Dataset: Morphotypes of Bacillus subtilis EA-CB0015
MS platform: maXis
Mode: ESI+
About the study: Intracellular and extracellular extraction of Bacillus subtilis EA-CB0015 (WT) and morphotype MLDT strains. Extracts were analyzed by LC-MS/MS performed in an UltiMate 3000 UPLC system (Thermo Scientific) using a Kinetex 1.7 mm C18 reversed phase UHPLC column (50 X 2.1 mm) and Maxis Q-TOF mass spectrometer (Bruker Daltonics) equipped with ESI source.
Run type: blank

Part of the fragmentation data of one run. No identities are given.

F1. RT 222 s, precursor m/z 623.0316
# peak_mz intensity
269.9367 42
287.9475 54
289.9455 73
290.9277 43
331.9542 137
351.9589 82
353.9542 46
373.9646 42
393.9703 211
395.9662 45
413.9766 140
415.9728 148
455.9868 182
457.9816 69
475.9931 234
477.9896 393
478.9917 46
540.0057 1000
541.0087 122
558.0157 346
559.0182 44
623.0324 919

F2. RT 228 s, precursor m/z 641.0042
# peak_mz intensity
171.1340 54
203.9586 50
209.1759 38
222.1411 39
227.9572 53
379.0022 43
425.0258 38
455.9796 63
484.0366 49
499.2389 48
501.9935 50
538.0246 81
539.9957 69
541.0051 46
546.8604 40
557.9781 38
582.0302 57
602.0226 1000
603.0220 119
604.0279 38
617.9584 50
641.0001 38

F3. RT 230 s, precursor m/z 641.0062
# peak_mz intensity
142.1077 44
167.0485 52
233.1581 44
244.0898 46
300.9859 54
435.1358 45
439.1451 45
444.1859 46
518.0037 56
520.0082 49
542.0346 41
582.0177 120
582.1663 50
599.9420 42
602.0292 1000
603.0215 124
623.9935 41
641.0009 127

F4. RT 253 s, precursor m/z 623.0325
# peak_mz intensity
125.9935 42
269.9378 43
287.9474 49
289.9428 76
290.9262 48
331.9547 127
351.9583 80
353.9566 42
373.9631 55
393.9697 234
395.9676 59
413.9765 138
415.9722 154
455.9869 206
457.9841 67
475.9927 250
477.9885 397
478.9921 47
540.0060 1000
541.0089 110
558.0158 363
623.0325 966

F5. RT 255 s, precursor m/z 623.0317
# peak_mz intensity
269.9357 47
287.9472 62
289.9429 70
290.9270 42
329.9573 44
331.9536 121
333.9502 41
351.9597 89
353.9544 55
373.9650 43
393.9710 248
413.9753 143
415.9724 154
455.9860 203
457.9820 72
475.9943 221
477.9897 415
478.9854 46
540.0057 1000
541.0092 126
558.0159 323
623.0320 918

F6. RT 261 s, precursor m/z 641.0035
# peak_mz intensity
123.1072 54
158.0652 51
172.0697 75
257.1425 62
287.0147 56
309.9524 53
330.7507 62
332.1483 66
335.0201 49
373.9574 56
448.1304 53
450.8346 54
519.9873 62
542.0154 56
562.0187 64
582.0177 228
602.0237 1000
603.0280 86
605.0533 58
617.9755 77
622.0302 67
640.9978 82

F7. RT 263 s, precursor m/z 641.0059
# peak_mz intensity
120.0837 132
220.0252 127
251.0855 109
342.0315 107
359.9803 104
393.8764 113
402.9010 104
413.9731 134
456.0130 119
483.0136 117
520.8631 106
523.8747 106
582.0008 178
602.0271 1000
603.0302 624
641.0091 180

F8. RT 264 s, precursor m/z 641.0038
# peak_mz intensity
150.1344 58
179.0684 71
187.0946 59
210.1209 50
239.0990 65
240.9689 68
263.9319 55
283.0851 61
319.0118 53
430.9348 54
518.0095 56
521.9822 57
540.0212 96
581.9047 65
602.0233 1000
602.9828 71
603.0335 163
617.9557 77
619.9470 52
622.0369 68
630.9985 63
641.0066 169

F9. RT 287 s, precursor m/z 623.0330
# peak_mz intensity
269.9367 47
287.9474 62
289.9424 61
290.9279 53
329.9553 44
331.9523 132
351.9600 93
353.9554 52
373.9655 54
393.9706 233
395.9668 44
413.9771 141
415.9724 126
455.9874 222
457.9826 60
475.9943 218
477.9884 408
478.9868 45
540.0059 1000
541.0092 110
558.0159 333
623.0325 841

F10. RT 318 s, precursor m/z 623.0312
# peak_mz intensity
269.9372 45
287.9459 43
289.9433 77
290.9280 46
291.9386 51
329.9599 54
331.9537 122
351.9592 88
353.9556 54
393.9696 211
395.9679 48
413.9762 162
415.9717 155
455.9875 219
457.9846 69
475.9924 249
477.9897 405
478.9858 50
540.0056 1000
541.0079 123
558.0163 356
623.0327 896

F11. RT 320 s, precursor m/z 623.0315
# peak_mz intensity
125.9927 39
287.9479 44
289.9448 69
290.9268 38
331.9547 145
351.9586 99
353.9559 46
373.9635 55
393.9694 234
395.9672 48
413.9757 171
415.9727 144
455.9869 184
457.9844 75
475.9922 199
477.9898 371
478.9853 46
540.0056 1000
541.0085 100
558.0162 304
559.0162 46
623.0312 769

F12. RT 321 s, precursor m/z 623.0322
# peak_mz intensity
269.9378 47
287.9485 44
289.9441 65
290.9288 44
311.9472 44
331.9539 123
333.9497 44
351.9582 87
353.9569 53
393.9705 251
395.9653 47
413.9750 178
415.9721 130
455.9867 204
457.9842 53
475.9936 240
477.9897 412
478.9893 43
540.0060 1000
541.0108 125
558.0165 357
623.0327 927

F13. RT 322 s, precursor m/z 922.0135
# peak_mz intensity
236.9597 23
238.9754 24
254.9732 57
266.0370 28
267.0420 30
276.1531 27
319.1798 25
336.0748 24
371.0444 22
372.0304 52
375.0464 31
437.1939 160
438.1917 30
505.0714 29
505.1169 29
581.0516 23
584.0720 22
687.8029 28
697.7448 28
789.9940 50
922.0146 1000

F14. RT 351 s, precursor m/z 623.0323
# peak_mz intensity
287.9468 54
289.9441 70
329.9566 49
331.9534 126
333.9491 46
351.9607 91
353.9545 53
373.9645 43
393.9706 227
395.9652 63
413.9770 176
415.9725 144
455.9879 201
457.9833 76
475.9921 232
477.9881 408
478.9904 51
540.0068 1000
541.0107 149
558.0168 344
559.0194 54
623.0317 924

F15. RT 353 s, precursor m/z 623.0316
# peak_mz intensity
287.9505 54
289.9409 65
329.9588 41
331.9545 140
333.9490 57
351.9608 99
353.9557 54
373.9651 51
393.9700 246
395.9681 46
413.9769 158
415.9728 165
455.9866 206
457.9819 59
475.9928 201
477.9890 403
478.9888 53
540.0065 1000
541.0096 116
558.0175 330
559.0163 45
623.0311 820

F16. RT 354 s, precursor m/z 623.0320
# peak_mz intensity
269.9364 48
289.9422 53
291.9402 48
329.9564 61
331.9537 124
333.9505 55
351.9585 101
353.9561 72
373.9630 51
393.9717 253
395.9680 48
413.9775 170
415.9710 171
455.9869 229
457.9800 84
475.9924 254
477.9894 408
478.9877 58
540.0057 1000
541.0079 119
558.0165 379
623.0327 921

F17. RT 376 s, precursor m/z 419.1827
# peak_mz intensity
135.0010 70
135.9916 69
163.0001 60
171.9578 66
175.0266 55
186.8334 61
203.0537 55
221.0517 70
230.1236 61
235.0437 68
277.1282 67
285.1059 160
288.0078 87
297.2190 81
316.9926 68
321.1488 72
419.1830 1000

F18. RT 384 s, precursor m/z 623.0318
# peak_mz intensity
269.9364 43
287.9452 45
289.9424 82
290.9261 58
311.9481 54
331.9522 149
333.9493 47
351.9594 110
353.9547 50
393.9702 224
395.9680 60
413.9768 151
415.9729 171
455.9864 240
457.9829 74
475.9940 223
477.9887 436
478.9886 46
540.0062 1000
541.0056 125
558.0161 343
623.0316 924

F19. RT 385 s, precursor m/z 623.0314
# peak_mz intensity
269.9366 54
287.9472 52
289.9420 70
291.9405 48
311.9501 48
331.9524 109
351.9604 89
353.9558 50
373.9641 54
393.9718 253
395.9672 48
413.9764 180
415.9728 145
455.9885 223
457.9864 73
475.9948 259
477.9899 429
478.9778 53
540.0062 1000
541.0073 137
558.0157 340
623.0319 939

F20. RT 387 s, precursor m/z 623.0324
# peak_mz intensity
125.9923 47
269.9389 49
287.9461 47
289.9425 81
291.9396 51
331.9539 134
333.9480 50
351.9579 101
393.9697 225
395.9662 68
413.9767 163
415.9712 193
455.9867 198
457.9840 63
475.9939 256
477.9878 397
478.9863 47
540.0052 1000
541.0082 125
558.0157 348
559.0230 66
623.0314 930

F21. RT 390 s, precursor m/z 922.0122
# peak_mz intensity
161.0119 31
185.9500 27
300.1583 27
301.1486 25
319.1859 26
324.1068 25
364.8312 29
435.1865 28
470.0667 29
491.1119 25
492.9903 34
573.0047 29
677.9723 27
922.0075 1000

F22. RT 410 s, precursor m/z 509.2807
# peak_mz intensity
133.0968 48
155.0184 62
163.1513 49
268.8600 48
276.9977 54
389.7978 62
404.3305 47
425.8460 65
453.2124 119
454.2323 92
509.2750 1000

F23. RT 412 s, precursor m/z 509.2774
# peak_mz intensity
121.0582 15
158.9126 23
174.9335 16
177.0912 25
209.0808 20
252.1379 16
283.2103 16
283.2525 17
362.9252 17
366.8205 17
383.1534 17
397.1803 17
453.2128 126
454.2274 18
488.3040 19
509.2744 1000

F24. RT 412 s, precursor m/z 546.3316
# peak_mz intensity
263.0472 125
319.1079 486
320.1188 40
375.1702 1000
376.1298 23
376.1744 161
377.1753 30
431.2325 189
432.2362 56
487.2936 81
509.2833 24

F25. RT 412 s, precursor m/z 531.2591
# peak_mz intensity
173.0820 40
228.0910 33
263.0506 42
309.1305 31
319.1053 75
320.0855 34
320.1052 41
326.8325 31
375.1757 183
376.1745 107
431.2116 69
432.2423 29
435.2889 30
471.1372 33
531.2609 1000

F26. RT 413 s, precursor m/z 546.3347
# peak_mz intensity
232.0014 22
263.0422 90
264.0485 30
319.1098 421
320.1110 68
360.1337 21
375.0886 27
375.1724 1000
376.1746 208
377.1879 28
431.2372 175
432.2354 77
461.1155 21
487.3011 50
509.2727 61

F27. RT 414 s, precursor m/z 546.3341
# peak_mz intensity
121.1017 28
162.9977 29
246.9838 27
249.1104 33
263.0332 38
263.0500 52
319.1106 223
320.1149 67
325.1447 27
346.8779 28
365.8663 25
375.1705 1000
376.1189 36
376.1721 226
431.2300 139
432.2321 55
487.3016 61
509.2910 33

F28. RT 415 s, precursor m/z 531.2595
# peak_mz intensity
109.1078 94
123.1231 58
190.1127 62
193.0079 57
211.0855 59
248.9751 62
263.0482 53
319.1080 88
336.2044 65
337.2049 64
376.1795 64
402.1241 77
531.2609 1000

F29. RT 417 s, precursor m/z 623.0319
# peak_mz intensity
269.9367 47
289.9431 60
290.9274 64
329.9574 48
331.9528 121
351.9617 113
353.9565 65
373.9641 53
393.9711 249
395.9670 60
413.9752 135
415.9710 142
455.9883 202
457.9819 68
475.9950 237
477.9880 411
478.9917 45
540.0060 1000
541.0071 134
558.0153 349
620.4443 46
623.0325 874

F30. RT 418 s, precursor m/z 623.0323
# peak_mz intensity
269.9395 47
289.9455 64
311.9445 44
331.9529 93
333.9467 42
349.9623 47
351.9608 83
353.9569 49
393.9707 251
395.9680 50
413.9766 163
415.9722 124
455.9878 216
457.9841 78
475.9950 250
477.9900 398
478.9924 55
540.0081 1000
541.0114 115
558.0172 336
559.0272 59
623.0317 830

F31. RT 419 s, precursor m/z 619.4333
# peak_mz intensity
287.9453 47
289.9404 83
290.9280 46
292.9212 54
309.9537 45
311.9465 43
331.9529 145
351.9608 99
352.9428 49
353.9542 49
373.9633 47
393.9684 290
395.9628 65
413.9772 200
415.9736 137
455.9846 205
457.9857 65
475.9933 257
477.9881 489
540.0056 1000
541.0085 97
558.0126 438

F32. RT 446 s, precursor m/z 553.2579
# peak_mz intensity
110.1023 28
117.9596 28
152.9705 28
153.1284 28
172.9861 29
188.9230 24
235.1034 22
279.1158 31
284.8140 22
379.1754 34
419.1830 161
437.2385 24
550.6274 38
553.2557 1000

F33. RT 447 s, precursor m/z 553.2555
# peak_mz intensity
137.1371 18
158.9592 17
161.0539 18
171.1152 19
178.1134 21
180.9300 16
189.9523 16
192.9935 19
205.0915 18
212.2005 18
222.9752 18
247.1749 16
286.0130 17
296.2653 18
322.1342 17
353.2579 19
374.0098 17
377.8572 16
378.3019 17
394.3557 18
419.1831 105
553.2574 1000

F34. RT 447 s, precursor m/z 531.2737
# peak_mz intensity
105.0660 65
115.0524 52
117.0717 46
119.0584 35
119.0879 1000
120.0924 177
133.0663 290
135.0855 54
136.0580 40
182.0478 38
187.1106 33
263.1298 43
269.8155 43
286.8425 33
309.0419 31
313.2260 35
334.1890 41
338.1963 37

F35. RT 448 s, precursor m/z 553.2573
# peak_mz intensity
120.0868 44
132.9889 66
154.9447 43
162.0444 44
170.0525 48
180.0363 45
181.0785 71
199.1674 46
227.0482 42
285.0005 46
291.0316 46
334.1837 53
391.2229 47
419.1848 187
454.1720 44
550.6371 43
553.2561 1000

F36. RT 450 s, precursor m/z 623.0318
# peak_mz intensity
125.9927 46
289.9445 80
290.9294 61
291.9373 46
331.9537 150
351.9607 108
352.9465 47
353.9566 63
373.9647 51
393.9695 217
395.9653 47
413.9772 176
415.9713 147
455.9875 192
457.9801 60
475.9925 255
477.9887 439
478.9869 51
540.0061 1000
541.0095 121
558.0164 340
623.0319 821

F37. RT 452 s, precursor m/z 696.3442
# peak_mz intensity
147.1176 42
239.0461 27
337.0225 105
393.0851 218
394.0878 35
469.1191 32
525.1786 248
526.1815 72
581.2417 1000
582.2478 307
583.2508 56
637.3038 471
638.3069 169
639.3199 34
659.2859 690
660.2934 27

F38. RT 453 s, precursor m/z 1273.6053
# peak_mz intensity
337.0211 78
393.0873 167
394.0893 32
469.1158 46
525.1782 225
526.1830 59
581.2416 1000
582.2452 335
583.2504 59
637.3048 641
638.3060 220
639.3068 49

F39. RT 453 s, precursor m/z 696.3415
# peak_mz intensity
148.1210 27
239.0474 42
295.1047 23
337.0239 183
338.0281 33
355.0349 23
391.1600 20
393.0854 286
394.0968 26
469.1231 51
525.1793 277
526.1822 108
581.2424 1000
582.2474 273
583.2525 67
637.3061 353
638.3090 103
639.3051 32
659.1089 22
659.2856 851
660.2874 44
677.3029 26

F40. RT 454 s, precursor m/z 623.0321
# peak_mz intensity
269.9362 48
289.9441 77
290.9265 62
291.9368 46
331.9537 125
333.9491 55
351.9602 84
353.9560 59
393.9704 243
411.9826 44
413.9765 168
415.9708 152
455.9872 183
457.9816 63
475.9948 225
477.9886 352
478.9852 47
540.0065 1000
541.0099 134
558.0160 358
559.0215 45
623.0330 874

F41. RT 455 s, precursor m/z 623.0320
# peak_mz intensity
269.9352 47
287.9461 54
289.9450 84
291.9420 53
309.9564 43
329.9581 45
331.9547 104
333.9504 57
351.9589 101
353.9573 56
393.9694 228
413.9777 173
415.9724 148
455.9874 194
457.9845 50
475.9942 216
477.9904 415
478.9819 46
540.0080 1000
541.0113 118
558.0193 370
623.0320 910

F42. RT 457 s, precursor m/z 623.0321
# peak_mz intensity
125.9926 46
269.9369 47
287.9457 56
289.9440 78
329.9560 50
331.9530 123
351.9602 84
352.9450 45
353.9559 60
373.9615 58
393.9700 256
413.9761 126
415.9714 150
455.9869 258
457.9861 69
475.9958 255
477.9888 396
478.9866 71
540.0070 1000
541.0109 132
558.0170 365
623.0309 909

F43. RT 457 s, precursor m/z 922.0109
# peak_mz intensity
137.0812 38
140.0674 32
209.0829 31
221.1747 33
222.1126 31
236.1585 47
250.1791 69
267.1214 33
396.9170 33
422.1752 34
489.3785 39
646.2545 31
839.1338 41
922.0142 1000

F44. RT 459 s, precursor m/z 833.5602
# peak_mz intensity
154.0298 28
198.9707 26
235.1700 22
246.1437 22
253.0156 23
255.0778 26
264.9946 26
284.8177 25
310.2853 47
330.0929 25
355.2554 26
414.1110 22
420.3681 26
425.2878 21
446.7276 28
450.0654 24
503.0024 23
554.5193 21
557.4406 27
559.3889 26
812.5834 22
833.5618 1000

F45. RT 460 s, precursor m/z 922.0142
# peak_mz intensity
155.1104 47
207.0941 38
237.1588 35
295.1506 37
400.2113 39
462.9657 42
624.1738 35
659.2892 41
721.4401 39
769.9164 37
790.9995 35
922.0123 1000

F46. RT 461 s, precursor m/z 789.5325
# peak_mz intensity
112.1158 18
213.9753 15
225.1068 16
231.0129 16
237.0669 16
244.0879 16
251.0866 29
266.1638 14
272.0471 16
302.0307 19
309.2867 25
310.2840 28
311.2766 22
316.2116 19
417.7076 15
494.8292 15
531.2463 14
587.4773 21
789.5379 1000

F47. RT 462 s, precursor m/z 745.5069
# peak_mz intensity
153.0914 8
195.0012 8
212.1125 10
216.9725 7
236.1568 10
238.0809 7
239.0842 7
242.8539 7
309.2711 14
310.2812 18
311.2918 9
323.1530 9
328.1799 8
339.1336 8
357.2475 7
393.1913 8
407.1951 7
647.4669 7
705.9018 7
742.4443 8
743.4813 8
745.5068 1000

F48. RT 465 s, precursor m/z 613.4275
# peak_mz intensity
123.0487 15
157.0575 8
176.0602 10
204.0338 8
223.0998 11
254.8664 10
260.0272 8
326.8590 9
331.1731 16
355.0668 11
406.3072 8
433.1580 9
459.2605 8
467.2218 11
512.0813 9
557.4210 8
565.6391 8
613.4290 1000

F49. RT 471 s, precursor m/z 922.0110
# peak_mz intensity
123.1187 38
124.0501 34
170.9628 34
228.0726 44
267.9325 42
271.1377 36
294.9070 60
296.1685 38
341.3073 84
351.1796 38
381.2951 109
382.3022 56
401.2484 42
452.2595 38
465.1621 46
485.1106 37
485.2429 50
502.1566 37
507.3041 48
513.1665 39
789.9982 45
922.0071 1000

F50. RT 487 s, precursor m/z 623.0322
# peak_mz intensity
269.9368 45
289.9425 89
290.9235 54
329.9612 42
331.9558 120
333.9491 45
351.9600 105
353.9530 57
373.9625 47
391.9762 52
393.9711 263
395.9702 49
413.9755 159
415.9745 126
455.9884 201
457.9823 75
475.9929 252
477.9896 405
540.0067 1000
541.0089 135
558.0154 427
623.0333 829

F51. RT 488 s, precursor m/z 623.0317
# peak_mz intensity
289.9418 58
290.9275 62
291.9394 58
311.9480 51
331.9517 127
333.9485 57
351.9598 101
353.9551 58
393.9706 238
395.9670 51
413.9772 182
415.9720 138
455.9878 254
457.9842 72
475.9920 226
477.9894 389
478.9858 53
495.9958 46
540.0057 1000
541.0090 136
558.0172 387
623.0326 910

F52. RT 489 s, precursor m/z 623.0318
# peak_mz intensity
269.9378 46
274.9325 49
287.9499 54
289.9432 72
291.9395 49
311.9475 52
331.9515 143
333.9488 49
351.9595 71
353.9547 63
393.9702 242
413.9755 162
415.9732 154
455.9870 195
457.9817 74
475.9945 275
477.9899 378
478.9843 53
540.0059 1000
541.0109 96
558.0156 355
623.0316 794

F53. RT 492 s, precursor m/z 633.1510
# peak_mz intensity
223.0627 134
224.0602 87
225.0399 92
225.0617 125
226.0454 84
227.0348 66
285.0168 89
286.0079 69
287.0072 73
299.0599 188
300.0544 66
301.0638 68
302.0598 59
329.2383 65
355.0728 60
356.0703 120
357.0690 233
358.0676 101
359.0285 52
360.0290 67
361.0249 58
633.1482 1000

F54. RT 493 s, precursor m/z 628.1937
# peak_mz intensity
167.0564 131
223.0643 709
224.0609 172
225.0451 438
227.0333 96
266.9994 123
281.0484 156
285.0099 674
286.0179 87
287.0133 117
297.0820 99
299.0613 850
300.0663 277
301.0604 107
303.0259 97
355.0687 1000
356.0674 295
357.0675 222
359.0285 228
360.0231 143
371.1005 133
373.0761 95

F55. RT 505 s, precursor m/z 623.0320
# peak_mz intensity
215.1442 97
223.0517 425
269.9356 77
271.2063 147
279.1136 325
289.9424 79
331.9522 81
335.1759 97
351.9583 83
393.9712 198
413.9755 136
415.9724 135
453.1236 239
455.9868 219
475.9935 220
477.9895 379
509.1865 350
510.1859 120
540.0063 1000
541.0056 115
558.0175 340
623.0317 788

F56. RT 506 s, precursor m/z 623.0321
# peak_mz intensity
223.0514 65
279.1136 43
289.9414 64
290.9280 36
331.9525 75
351.9589 87
373.9622 46
393.9692 173
395.9632 37
413.9763 151
415.9681 130
455.9867 185
457.9856 49
475.9935 175
477.9897 341
478.9890 61
509.1817 41
540.0052 1000
541.0095 122
558.0175 310
559.0182 37
623.0314 871

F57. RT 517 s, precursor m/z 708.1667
# peak_mz intensity
124.0882 139
163.9081 129
164.9027 114
177.0968 127
191.0898 156
193.1187 158
204.1346 148
225.0410 152
275.2142 154
283.2166 146
285.8191 120
287.0035 152
288.0142 125
295.1234 114
300.0614 144
319.1080 110
362.0229 137
455.1283 131
538.4975 192
552.3114 125
706.5676 150
708.1672 1000

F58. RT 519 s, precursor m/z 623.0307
# peak_mz intensity
289.9431 81
290.9226 51
311.9489 45
331.9533 121
351.9601 133
353.9548 48
373.9600 50
391.9727 47
393.9707 284
395.9680 50
413.9761 147
415.9753 147
455.9850 185
457.9811 64
475.9935 254
477.9903 425
478.9820 56
540.0065 1000
541.0101 131
558.0160 356
559.0214 48
623.0330 943

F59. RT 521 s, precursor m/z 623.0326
# peak_mz intensity
245.9394 54
287.9491 66
289.9429 85
290.9258 47
331.9523 136
333.9504 47
351.9598 81
353.9561 55
391.9753 52
393.9715 291
413.9753 161
415.9700 172
455.9869 251
457.9836 66
475.9936 260
477.9885 408
478.9835 54
540.0055 1000
541.0089 108
558.0182 300
559.0197 47
623.0320 857

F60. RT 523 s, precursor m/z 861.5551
# peak_mz intensity
163.1134 129
205.1248 46
219.1739 97
267.1255 102
415.1741 1000
416.1755 306
417.1782 63
471.2351 853
472.2396 238
527.2993 805
528.3025 177
529.3070 52
563.2261 220
564.2237 83
581.2429 111
582.2437 83
583.3613 71
619.2878 149
620.2906 57
675.3484 121
731.4146 100
732.4183 62

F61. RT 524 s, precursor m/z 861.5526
# peak_mz intensity
149.0596 134
150.0626 57
163.1117 211
190.9036 58
219.1754 76
220.1828 59
365.1928 59
415.1739 1000
416.1773 192
471.2345 542
472.2356 104
527.2972 693
528.2960 218
563.2159 63
564.2315 54
581.2321 68
583.3751 56
584.3636 81
619.2875 86
620.2892 66
675.3516 79
731.4025 66

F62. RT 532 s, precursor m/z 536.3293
# peak_mz intensity
147.1171 58
177.0113 27
253.0430 978
254.0453 137
271.0511 60
282.2775 76
309.1050 1000
310.1082 168
311.1130 21
327.1144 122
365.1664 885
366.1707 146
383.1822 56
384.1834 23
421.2294 74
422.2311 25
499.2744 48

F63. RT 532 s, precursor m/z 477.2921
# peak_mz intensity
147.1197 148
177.0109 31
253.0442 1000
254.0429 165
271.0542 72
309.1057 412
310.1071 87
327.1182 59
365.1691 187
